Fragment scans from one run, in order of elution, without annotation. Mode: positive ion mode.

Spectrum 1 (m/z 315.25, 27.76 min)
185.003  22%, 241.033  100%,
259.036  14%, 269.175  7%,
270.081  8%, 271.141  6%,
273.213  6%, 287.212  9%,
297.094  28%, 298.223  15%

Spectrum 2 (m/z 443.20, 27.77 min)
142.889  28%, 363.300  53%,
384.245  23%, 397.213  27%,
398.258  26%, 399.156  36%,
400.200  30%, 424.134  53%,
425.172  100%, 426.189  66%

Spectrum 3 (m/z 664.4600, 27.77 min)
551.224  29%, 552.148  49%,
604.572  5%, 607.298  31%,
608.259  100%, 646.411  10%,
647.341  11%, 664.463  7%

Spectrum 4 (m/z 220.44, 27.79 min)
164.048  14%, 176.057  20%,
177.049  23%, 178.018  31%,
179.033  22%, 192.015  28%,
202.090  75%, 203.061  100%,
204.071  31%, 205.124  14%

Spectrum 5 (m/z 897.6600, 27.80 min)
477.192  68%, 547.153  77%,
663.154  77%, 715.715  66%,
769.140  82%, 817.255  60%,
829.163  100%, 836.876  59%,
878.927  64%, 879.580  82%

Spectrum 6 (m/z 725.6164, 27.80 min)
431.183  100%, 445.052  18%,
449.196  21%, 473.240  16%,
486.211  17%, 597.402  26%,
663.047  21%, 681.317  49%,
706.796  21%, 707.419  49%

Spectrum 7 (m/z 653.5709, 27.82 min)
383.249  66%, 527.413  64%,
595.137  42%, 596.285  29%,
610.304  37%, 618.198  28%,
619.310  41%, 626.577  41%,
636.508  100%, 637.319  56%

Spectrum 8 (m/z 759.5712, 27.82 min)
558.252  46%, 590.029  27%,
613.391  45%, 631.364  34%,
639.347  79%, 713.023  38%,
715.437  32%, 723.122  47%,
741.053  100%, 741.677  57%

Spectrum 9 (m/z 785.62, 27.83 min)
435.214  32%, 683.110  98%,
725.128  41%, 725.868  26%,
741.470  46%, 742.364  32%,
743.190  62%, 743.806  36%,
762.158  37%, 767.434  100%

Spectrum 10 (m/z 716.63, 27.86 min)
453.975  26%, 530.634  24%,
556.197  23%, 588.480  20%,
596.374  48%, 670.156  19%,
680.707  22%, 697.939  63%,
698.464  100%, 699.304  69%

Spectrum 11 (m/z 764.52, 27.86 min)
409.256  19%, 598.055  33%,
601.883  23%, 636.761  25%,
637.641  29%, 718.164  23%,
720.641  22%, 724.907  20%,
728.391  36%, 746.436  100%

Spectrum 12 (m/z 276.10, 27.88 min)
216.106  18%, 217.104  14%,
230.153  19%, 232.121  15%,
233.146  15%, 234.172  18%,
248.101  19%, 256.992  15%,
258.133  100%, 259.063  19%

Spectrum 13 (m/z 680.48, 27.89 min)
309.254  28%, 423.213  64%,
505.115  30%, 607.173  41%,
645.070  28%, 652.380  30%,
656.024  36%, 661.432  27%,
662.313  100%, 663.182  49%

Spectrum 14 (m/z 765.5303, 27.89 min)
349.313  42%, 491.203  47%,
591.318  42%, 615.598  62%,
633.214  40%, 636.816  41%,
703.488  51%, 721.378  60%,
729.361  40%, 747.389  100%

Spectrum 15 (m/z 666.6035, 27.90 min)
516.444  27%, 538.424  34%,
607.048  34%, 610.353  68%,
620.901  38%, 623.265  24%,
625.399  24%, 647.805  28%,
648.462  100%, 649.193  65%

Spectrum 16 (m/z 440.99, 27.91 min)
369.148  21%, 378.246  17%,
381.198  17%, 394.217  19%,
395.169  19%, 396.295  20%,
397.235  31%, 412.251  22%,
422.216  94%, 423.154  100%

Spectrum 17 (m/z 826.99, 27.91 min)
441.361  35%, 494.971  44%,
666.318  34%, 782.204  58%,
783.301  37%, 784.136  34%,
791.147  43%, 808.121  77%,
808.690  81%, 809.577  100%

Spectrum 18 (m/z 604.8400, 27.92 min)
345.289  38%, 402.248  59%,
459.373  56%, 476.315  46%,
477.383  70%, 545.324  36%,
560.294  48%, 561.026  47%,
586.342  100%, 587.191  90%

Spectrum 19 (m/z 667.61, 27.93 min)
521.306  23%, 599.311  16%,
609.315  17%, 622.040  17%,
623.270  33%, 626.437  28%,
639.249  16%, 649.152  100%,
649.939  17%, 652.156  14%

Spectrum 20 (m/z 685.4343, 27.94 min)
598.491  14%, 625.435  22%,
627.446  16%, 638.982  17%,
639.536  23%, 640.614  32%,
641.229  33%, 666.283  35%,
667.316  100%, 668.477  19%

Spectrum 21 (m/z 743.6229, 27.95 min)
403.197  16%, 443.402  14%,
481.254  14%, 615.378  13%,
617.263  12%, 685.495  13%,
707.516  15%, 725.391  100%,
727.001  16%, 743.621  68%

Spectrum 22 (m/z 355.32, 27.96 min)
295.155  7%, 296.198  4%,
313.186  100%, 314.139  51%,
331.065  24%, 332.036  11%,
337.138  4%

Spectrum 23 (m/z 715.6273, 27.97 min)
400.897  19%, 595.377  38%,
657.175  24%, 671.311  18%,
672.418  19%, 673.240  26%,
679.409  34%, 686.887  22%,
697.253  100%, 698.363  42%

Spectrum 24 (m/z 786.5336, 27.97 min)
607.523  8%, 654.017  12%,
662.782  14%, 663.325  100%,
718.661  9%, 744.540  8%,
750.421  8%, 758.745  11%,
768.153  17%, 768.961  15%

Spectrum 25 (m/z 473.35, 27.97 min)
413.297  94%, 414.039  5%,
415.009  5%, 428.233  8%,
429.180  7%, 430.338  10%,
431.225  100%, 454.001  5%,
455.157  29%, 456.201  19%

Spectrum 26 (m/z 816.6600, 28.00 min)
425.896  24%, 476.476  18%,
638.638  28%, 698.388  19%,
755.097  18%, 758.406  100%,
774.380  68%, 788.315  44%,
798.336  41%, 799.138  22%

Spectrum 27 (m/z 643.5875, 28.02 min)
262.075  34%, 371.302  57%,
568.151  46%, 581.453  50%,
597.001  29%, 598.163  33%,
599.373  34%, 607.188  45%,
625.263  100%, 626.244  71%

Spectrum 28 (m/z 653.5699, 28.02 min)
355.105  41%, 373.168  28%,
383.107  59%, 507.220  45%,
525.193  34%, 607.185  31%,
609.440  40%, 617.365  38%,
635.088  100%, 636.089  43%

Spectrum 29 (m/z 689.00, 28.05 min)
359.239  31%, 417.159  34%,
523.468  32%, 551.002  27%,
600.234  34%, 614.765  25%,
645.392  76%, 653.521  25%,
670.387  100%, 671.299  97%

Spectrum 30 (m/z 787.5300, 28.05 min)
439.277  13%, 441.221  25%,
456.462  13%, 659.466  22%,
662.971  42%, 663.729  21%,
664.435  100%, 703.761  12%,
768.951  18%, 769.492  81%

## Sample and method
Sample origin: Ircinia campana
MS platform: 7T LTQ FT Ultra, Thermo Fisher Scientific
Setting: near-shore hard bottom reef
Method: reverse phase LC, positive ESI, FT-ICR
Material: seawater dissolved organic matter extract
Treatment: exhalent seawater
Study: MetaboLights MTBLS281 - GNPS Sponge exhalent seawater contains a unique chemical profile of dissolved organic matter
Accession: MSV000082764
